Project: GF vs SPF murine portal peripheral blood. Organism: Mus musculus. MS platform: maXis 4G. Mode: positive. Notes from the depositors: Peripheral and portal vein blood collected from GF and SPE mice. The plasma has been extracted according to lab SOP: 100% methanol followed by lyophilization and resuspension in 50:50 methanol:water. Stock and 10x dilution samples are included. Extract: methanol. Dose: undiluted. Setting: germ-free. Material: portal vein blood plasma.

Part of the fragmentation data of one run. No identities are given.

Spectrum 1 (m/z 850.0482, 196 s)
strong (>30%): 808.0021
medium (5-30%): 245.9326 391.9378 675.9863 809.0020 850.0477
weak (<5%): 187.9476 227.1096 229.0957 246.9212 294.9955 297.9356 319.9313 367.3994 389.0014 399.1043 411.9599 440.9932 474.0053 537.7998 538.8356 659.8788 661.9520 678.7006 693.9804 726.2578 727.5046 809.6921

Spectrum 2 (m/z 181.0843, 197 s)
strong (>30%): 123.0427 181.0855
medium (5-30%): 97.9712 105.0329 113.9648 141.9601 159.9690
weak (<5%): 106.0299 119.0270 121.0260 130.9655 131.0012 131.9775 134.0421 135.0713 137.1009 138.0177 139.0339 139.9454 139.9682 144.9826 147.0340 148.0187 149.0640 151.0209 163.9362 169.0927 177.9775

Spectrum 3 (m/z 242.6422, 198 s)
strong (>30%): 81.0717 88.0378 98.0785 101.0733 110.0712 117.0704 121.0258 134.0453 134.9938 139.0766 157.1080 158.0590 166.9950 177.0354 182.9469 185.0511 185.1296 186.0616 190.1799 200.1382 202.0367 212.0597 223.1510 224.1358 225.1475 237.1270 240.1690 241.1059

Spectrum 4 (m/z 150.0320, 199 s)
strong (>30%): 101.0189 105.1233 105.9612 113.0928 118.0331 123.0788 127.0967 128.0206 130.9695 132.0083 140.0496 145.0333 146.9898 148.0464
medium (5-30%): 81.0429 84.9544 105.0420 114.0639 117.0415 119.0028 122.0086 123.9613 123.9790 132.9630 138.0535 139.9808 142.0855

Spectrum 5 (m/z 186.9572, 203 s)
strong (>30%): 141.9625 145.9332 163.9423 169.0862 181.9544
medium (5-30%): 81.0418 83.0233 84.9609 105.9335 109.0627 110.0611 113.9686 117.9359 119.0592 122.0052 128.0730 128.9903 139.0073 139.0348 141.0910 144.0531 146.9635 148.9771 155.0266 163.0056 166.0862 172.9438 178.9888

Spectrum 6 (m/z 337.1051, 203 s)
strong (>30%): 76.0410 85.0845 93.0729 102.0559 125.0083 126.8948 130.0639 133.0851 167.0293 179.1021 191.0170 195.0329 214.0441 223.0463 238.0329 240.0336 241.0715 244.8161 258.0107 259.0696 260.9930 272.0887 283.0358 290.0946 300.0185 308.8923 319.9721 331.2188

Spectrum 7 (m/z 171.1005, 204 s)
strong (>30%): 171.0992
medium (5-30%): 77.0070 88.9519 97.0281 115.0750 122.0188 128.9537 148.9756 149.9412 150.0179 153.0500 153.0923 153.9508 165.0061
weak (<5%): 91.0528 97.0661 100.9890 110.9735 111.0425 111.0928 121.0295 128.9885 132.0023 143.0027 147.9456 147.9874 153.0215 168.0471

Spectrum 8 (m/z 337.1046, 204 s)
strong (>30%): 337.1036
medium (5-30%): 77.0457 84.0463 99.0640 115.0748 123.0155 139.0067 157.9879 163.9718 169.9837 184.9600 191.9699 205.0747 208.8602 210.9519 215.0586 216.0958 231.0547 235.0682 240.0548 243.0184 243.0708 245.0147 273.8583 290.1092 292.9179 321.1324 334.7776

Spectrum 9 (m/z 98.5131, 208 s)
strong (>30%): 87.0049 96.0106
medium (5-30%): 84.0389 84.1148

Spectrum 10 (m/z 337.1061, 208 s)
strong (>30%): 337.1083
medium (5-30%): 138.1236 146.0145 154.0258 157.0194 157.9829 159.0463 160.9212 169.0177 181.0856 198.9435 236.8406 250.0199 255.0613 256.0034 260.0334 263.8746 267.9956 272.0170 278.0610 289.0185 294.1597 301.1312 313.1056 314.1536 319.1687 331.1012 335.1897

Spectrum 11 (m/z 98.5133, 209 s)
strong (>30%): 80.9757 83.0030 87.0037 96.0110
medium (5-30%): 81.9587

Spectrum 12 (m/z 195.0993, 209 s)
strong (>30%): 195.0986
medium (5-30%): 109.9590 113.9414 121.0265 123.0419 130.0647 133.0475 134.9509 135.0466 138.0648 140.9490 151.0826 152.1166 152.9545 154.9422 158.0427 167.1053 168.9427 170.9136 171.0023 171.0328 171.9614 172.9791 175.0810 177.0881 184.0937 188.9770

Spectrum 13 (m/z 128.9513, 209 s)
strong (>30%): 128.9520
medium (5-30%): 80.9937 84.0166 84.0473 88.9556 93.0684 96.9631 100.0742 100.9904 110.9749 111.0461 125.0339

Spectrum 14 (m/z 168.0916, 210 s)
strong (>30%): 84.9606 168.0927
medium (5-30%): 81.0718 99.0782 102.9716 112.9963 115.0104 115.0433 121.0523 123.0874 125.0619 130.9990 137.0632 139.1151 140.0034 141.0764 143.0470 143.9992 147.0381 149.0153 150.1194 151.0777 165.0438 166.1641
weak (<5%): 125.9919 128.9849 149.1161 153.0402

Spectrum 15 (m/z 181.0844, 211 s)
strong (>30%): 141.9579 159.9713 181.0837
medium (5-30%): 84.9632 97.9691 109.0327 112.0492 113.9647 114.9354 115.0584 119.0508 123.0407 123.0785 123.1185 125.0443 128.9889 131.9737 134.0697 136.0729 137.0965 138.0421 139.9635 140.9584 153.1361 160.0724 168.0572 168.9763 178.0159

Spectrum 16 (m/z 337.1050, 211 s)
strong (>30%): 337.1048
medium (5-30%): 120.0434 128.9342 130.0541 132.0122 143.0037 159.0945 163.0968 167.0230 171.1008 173.9718 184.8328 211.0098 217.0763 217.9448 219.0262 221.0494 223.0934 228.0558 234.0237 266.0863 287.0330 293.0681 293.9911 297.0399 307.1320 317.0287 317.0880

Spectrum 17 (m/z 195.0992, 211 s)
strong (>30%): 195.0995
medium (5-30%): 89.0599 109.9586 123.0144 125.0371 133.0421 135.0423 138.0689 139.0725 142.0491 146.9981 150.9144 156.1011 163.1104 169.0521 171.9561 180.9328 191.0284 193.0975
weak (<5%): 117.0017 122.0858 130.9956 133.9636 151.0756 153.9270 172.9431 183.9173

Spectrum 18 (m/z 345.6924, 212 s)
strong (>30%): 171.0993
medium (5-30%): 84.0455 139.0856 156.0982 163.0481 172.1065 183.0246 196.0427 196.9453 197.0735 209.0529 213.0426 225.1132 231.1004 247.0488 255.0358 271.0647 272.1748 277.9398 323.1984 327.1412 330.1814 332.0331 332.0792 334.9802 337.1792 343.6859 344.0703

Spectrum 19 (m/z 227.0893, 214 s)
strong (>30%): 145.9318 163.9411 186.9575 227.0866
medium (5-30%): 90.9743 114.9712 118.9458 128.9517 133.0999 136.9550 139.0089 142.9689 146.9622 157.1165 169.0872 170.0890 175.0335 177.0493 181.9537 182.0647 183.0663 184.9756 191.1866 200.9988 203.0627 204.9629 206.0557 211.1319

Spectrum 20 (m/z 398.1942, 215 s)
strong (>30%): 184.0749 398.1887
medium (5-30%): 89.9420 104.1094 115.9586 124.9967 139.0092 176.0898 185.0545 211.0950 226.8902 227.0459 227.0864 232.1049 250.9423 251.1239 256.0940 270.0692 292.8677 307.1010 340.0796 343.0887 345.0991 363.0595 365.4243 378.1713 383.2269 396.1918

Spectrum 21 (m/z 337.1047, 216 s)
strong (>30%): 337.1054
medium (5-30%): 86.0978 93.0748 106.0572 110.0744 119.0854 152.0557 153.0239 164.9631 177.0563 183.1120 192.9183 195.0291 204.1123 209.9621 232.9841 236.9422 254.9938 261.0214 262.8798 263.0265 284.1237 291.1068 291.1342 303.0656 313.2055 326.6815 331.2141

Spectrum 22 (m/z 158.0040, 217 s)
strong (>30%): 106.9931 116.9769 125.0027 158.0056
medium (5-30%): 78.9996 81.0697 84.0838 84.9544 89.9396 90.9525 94.0364 97.0066 97.9717 101.9410 114.0312 115.0767 117.0160 124.9562 128.9495 130.0627 134.9891 135.9485 140.0842 144.9608 149.0377 153.9609
weak (<5%): 124.0817 151.9642

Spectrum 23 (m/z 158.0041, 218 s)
strong (>30%): 106.9936 116.9776 125.0032 158.0040
medium (5-30%): 78.9995 134.9895
weak (<5%): 84.9631 85.0287 90.9524 115.9469 128.9475 130.0078 131.9766 141.9627 142.9792 143.0132 146.9642 153.9564

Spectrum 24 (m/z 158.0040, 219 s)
strong (>30%): 106.9930 116.9778 125.0038 158.0043
medium (5-30%): 77.0065 78.9974 97.0087 117.9796 125.0580 128.9511 135.0185 146.9641
weak (<5%): 97.0663 106.9696 109.0645 111.0422 128.0392 130.0652 133.9539 134.9385 143.0136 150.0479

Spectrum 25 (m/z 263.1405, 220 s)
strong (>30%): 116.0719 120.0825 263.1400
medium (5-30%): 84.9607 85.0314 86.0973 100.9944 117.0750 121.0880 123.0424 133.8835 143.0908 146.9942 155.0258 165.0364 173.0246 174.9906 179.0438 182.0335 183.0460 192.9669 193.0013 208.9977 223.0938 232.0771 237.0586 242.0056 246.0883

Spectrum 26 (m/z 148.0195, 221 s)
strong (>30%): 78.9988 123.9661 130.0095 148.0162
medium (5-30%): 86.0142 102.9690 106.0310 110.9749 130.0666 130.9528 133.9574 136.9292
weak (<5%): 104.0096

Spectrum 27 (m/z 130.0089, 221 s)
strong (>30%): 78.9982 97.0086 120.0245 130.0086
medium (5-30%): 84.9624 86.0181 88.9836 100.9914 102.0172 106.9965 120.0478 125.0022
weak (<5%): 79.0578 113.0967

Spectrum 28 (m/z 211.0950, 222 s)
strong (>30%): 83.0111 84.9614 100.9934 110.0756 111.0783 117.0148 121.0844 123.0457 131.0009 146.9961 149.0604 150.9380 151.0406 153.0539 160.9654 161.0017 162.0581 165.0112 165.0917 166.0886 170.9631 172.0442 183.0410 184.9910 189.9985 194.0454 200.9810 201.0724

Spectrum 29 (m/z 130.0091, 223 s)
strong (>30%): 78.9989 88.9826 130.0084
medium (5-30%): 83.0846 84.0464 84.9614 86.0193 86.9592 91.1140 96.0167 97.0103 99.9501 102.0184 104.0289 106.0270 106.9960 111.0462 112.0463 113.0630 116.9948 118.9370 120.0253 122.0318 128.0312
weak (<5%): 98.9830 111.0147 112.9801 116.9656

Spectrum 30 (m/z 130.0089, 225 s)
strong (>30%): 78.9989 97.0086 130.0075
medium (5-30%): 75.0111 78.9747 80.9949 84.9595 86.0178 88.9850 98.9777 102.0131 106.9943 111.0816 112.9938 120.0264 121.9664 125.0013

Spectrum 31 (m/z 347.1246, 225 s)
strong (>30%): 347.1251
medium (5-30%): 86.0989 129.0974 133.0875 148.0405 153.0697 167.0549 173.0828 174.9953 188.0689 188.1101 223.0571 226.0703 227.0799 233.0690 245.1362 247.0484 252.9326 259.1113 291.0061 294.1054 302.1226 311.0954 312.1121 330.0963 330.9612 332.1445 345.1955

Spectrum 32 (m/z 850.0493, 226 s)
strong (>30%): 808.0013 850.0543
medium (5-30%): 115.0562 132.9850 147.0250 227.9255 228.9095 232.9211 316.9303 319.9353 361.2702 367.1138 416.9163 437.8022 465.8920 535.8124 603.4736 612.0391 675.3583 691.4202 704.4547 809.0098 810.0452 846.0622
weak (<5%): 154.9891 264.9039 514.0104 603.7330

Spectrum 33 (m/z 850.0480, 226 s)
strong (>30%): 807.9976 809.0066
medium (5-30%): 164.9595 175.9907 225.1056 227.9319 245.9357 246.9194 247.0039 247.9380 328.9717 348.9810 359.9371 465.8257 490.1600 505.9787 630.7375 646.5805 675.9907 808.1387 850.0483
weak (<5%): 236.9819 379.6521 411.9366 534.6246 662.3796 696.8690 718.3709

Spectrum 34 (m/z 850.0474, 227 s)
strong (>30%): 808.0027
medium (5-30%): 227.9209 245.9303 258.9637 544.4533 808.9922 846.4171 850.0558
weak (<5%): 198.0179 199.0667 247.9311 266.1548 274.8741 321.0066 362.1156 390.4769 450.8785 451.8649 475.0416 516.2551 519.6674 526.1277 538.7659 583.9705 584.8472 651.3669 687.5768 809.9883

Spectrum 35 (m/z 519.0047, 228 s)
strong (>30%): 167.9374 183.1135 240.1354 258.1395 335.1137 498.4937 507.4960
medium (5-30%): 175.9724 180.8948 198.9967 200.1401 208.1020 225.0443 228.1332 239.9848 295.0437 350.0755 406.8844 409.8482 426.2417 429.0085 448.8946 464.2454 481.9316 484.2050 503.5335 508.0036 517.0045

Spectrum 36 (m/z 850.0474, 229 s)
strong (>30%): 807.9982
medium (5-30%): 245.9415 248.9181 411.9418 543.9865 675.9807 807.9330 808.9954 850.0423
weak (<5%): 220.9720 221.9524 225.9305 247.9332 271.9381 369.9386 431.9561 442.9648 540.2452 540.8548 565.4622 580.7305 609.4184 655.9606 693.9247 695.9922 808.1041 809.9961 846.4091

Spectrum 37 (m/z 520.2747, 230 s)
strong (>30%): 200.1432 228.1378 498.4914 507.4997 520.2760
medium (5-30%): 88.0376 179.9339 183.1120 189.1026 245.8988 273.0031 274.0820 297.1964 304.9508 307.0814 329.1085 353.9614 383.0595 436.0388 440.2289 476.2409 489.9940 491.0712 498.9852 507.9943 509.4932 511.2594 516.5273

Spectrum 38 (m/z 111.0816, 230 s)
strong (>30%): 87.0059 96.0099 111.0811
medium (5-30%): 78.0004 78.9975 79.9981 83.9983 91.0534 93.0205 97.0129 97.0285 98.0076 98.9800 99.0130 99.9488 107.9533

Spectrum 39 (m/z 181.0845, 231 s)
strong (>30%): 141.9602 159.9705 181.0840
medium (5-30%): 81.0709 88.9356 93.0707 97.9685 118.0459 123.0430 130.9626 134.0267 136.9283 137.9652 139.0018 139.9623 140.9526 141.9166 149.0364 150.0451 163.0446 165.0882 165.1235 171.0227 175.9854 176.9877

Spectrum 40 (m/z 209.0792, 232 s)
strong (>30%): 209.0787
medium (5-30%): 84.0811 84.9608 98.9734 100.9901 107.0516 123.0406 125.9836 144.9970 147.0325 151.0396 161.0773 163.0358 163.0855 165.0093 166.9707 169.1995 173.0843 175.0962 187.0065 203.0605 204.0649

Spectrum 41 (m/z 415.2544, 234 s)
strong (>30%): 89.0596 133.0893 177.1133 184.0742 415.2552
medium (5-30%): 86.0973 87.0443 128.0372 136.0757 148.1209 162.0905 185.0686 186.0808 200.0370 208.0649 228.9717 230.1512 237.1303 243.1185 253.1009 281.0932 311.0594 324.0442 326.0880 370.9981 376.9263 395.8323 408.9048

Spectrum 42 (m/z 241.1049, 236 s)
strong (>30%): 160.9942 215.1229 241.1059
medium (5-30%): 120.9978 127.0751 131.9763 135.0481 143.0730 144.9792 162.0261 163.0222 165.0932 175.0800 180.0273 187.0306 189.0803 196.0307 197.1565 199.0387 205.0128 210.0831 211.0469 221.0653 223.0017 223.0594 225.0768 227.1508 230.0960

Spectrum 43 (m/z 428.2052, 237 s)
strong (>30%): 255.0664 428.2032
medium (5-30%): 86.0980 87.0574 104.1079 184.0759 199.0734 256.0778 306.0913 403.0702
weak (<5%): 133.0798 146.0638 149.0409 156.0071 194.0873 208.0669 211.0069 217.2726 229.1226 239.1246 246.0010 270.1018 282.0629 324.9757 337.1050 340.0855 371.1337 400.7022

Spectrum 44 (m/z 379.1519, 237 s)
strong (>30%): 347.1255
medium (5-30%): 116.0700 120.0819 130.0682 135.0110 138.0558 148.0353 165.0930 182.0823 193.0855 211.0932 226.0851 232.8351 235.1089 240.9731 241.1054 255.1113 259.1069 265.2684 266.0412 267.1165 283.1038 284.1010 287.0946 301.1181 319.1329 348.1256
weak (<5%): 183.1047

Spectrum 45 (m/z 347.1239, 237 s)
strong (>30%): 347.1218
medium (5-30%): 92.0515 97.0684 118.0744 144.9587 157.0872 169.0839 181.0501 182.0835 190.0142 192.0788 194.9965 213.0780 226.0376 227.0268 235.0754 241.0934 242.1135 251.0764 255.1149 258.0708 263.0262 263.1405 268.0863 275.0942 288.1614 292.9028 311.1133

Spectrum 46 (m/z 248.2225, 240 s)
strong (>30%): 106.0880 248.2203
medium (5-30%): 88.0778 107.0908 119.0876 133.0366 137.0631 149.0612 154.0111 154.0442 158.9995 162.9362 164.9647 177.9562 184.9350 189.1011 192.1559 197.0168 200.1086 208.9582 209.0325 212.1446 225.8998 225.9936 226.0405 231.1222 236.0583 240.0621

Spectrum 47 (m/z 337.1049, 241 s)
strong (>30%): 129.0999 337.1032
medium (5-30%): 86.0978 111.0457 157.0943 165.0527 169.1018 179.0359 184.0699 187.0595 187.0928 202.0566 203.0951 206.9949 219.0564 254.1605 262.0746 263.1258 274.9812 281.9842 283.1778 289.0734 298.8837 319.1409 327.0667 327.9486 329.0943 335.1446

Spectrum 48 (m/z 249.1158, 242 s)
strong (>30%): 249.1158
medium (5-30%): 83.0883 88.0363 97.0677 106.0873 113.0628 117.0401 126.0355 146.0578 146.0946 164.9879 165.9134 174.0568 174.9934 176.0047 181.0847 191.0669 193.0684 194.9114 197.0008 205.0914 206.9053 206.9399 207.0504 216.1364 224.1120 233.0887 233.1599

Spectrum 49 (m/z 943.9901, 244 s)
strong (>30%): 943.9938
medium (5-30%): 186.0776 207.1054 208.8985 238.0506 263.1105 322.1268 381.1078 459.4994 476.6712 482.4657 483.2436 492.1252 530.2521 537.3293 544.7214 571.1937 626.1416 666.8678 724.4984 727.9871 729.0042 751.8328 757.6608 761.3268 772.5134 853.2128 922.0078

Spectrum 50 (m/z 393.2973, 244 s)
strong (>30%): 215.1386 255.1137 393.3031
medium (5-30%): 115.0549 136.9311 161.8917 165.9582 170.1161 185.0905 199.0646 212.9176 216.1365 219.1064 238.9631 253.0339 256.0568 275.0598 277.0449 310.0692 314.9264 319.0945 327.0707 343.1334 345.0560 356.0514 372.8864 387.1042 391.1476

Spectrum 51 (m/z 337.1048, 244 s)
strong (>30%): 337.1086
medium (5-30%): 86.0968 112.9909 140.9935 151.1231 152.1028 157.0148 159.0932 173.9003 181.0891 184.9939 198.9897 200.0029 224.0395 226.1134 228.0673 241.0422 250.9851 266.9939 273.9708 276.1453 281.1398 293.1342 294.3362 319.1106 326.1261 327.6726 332.2162
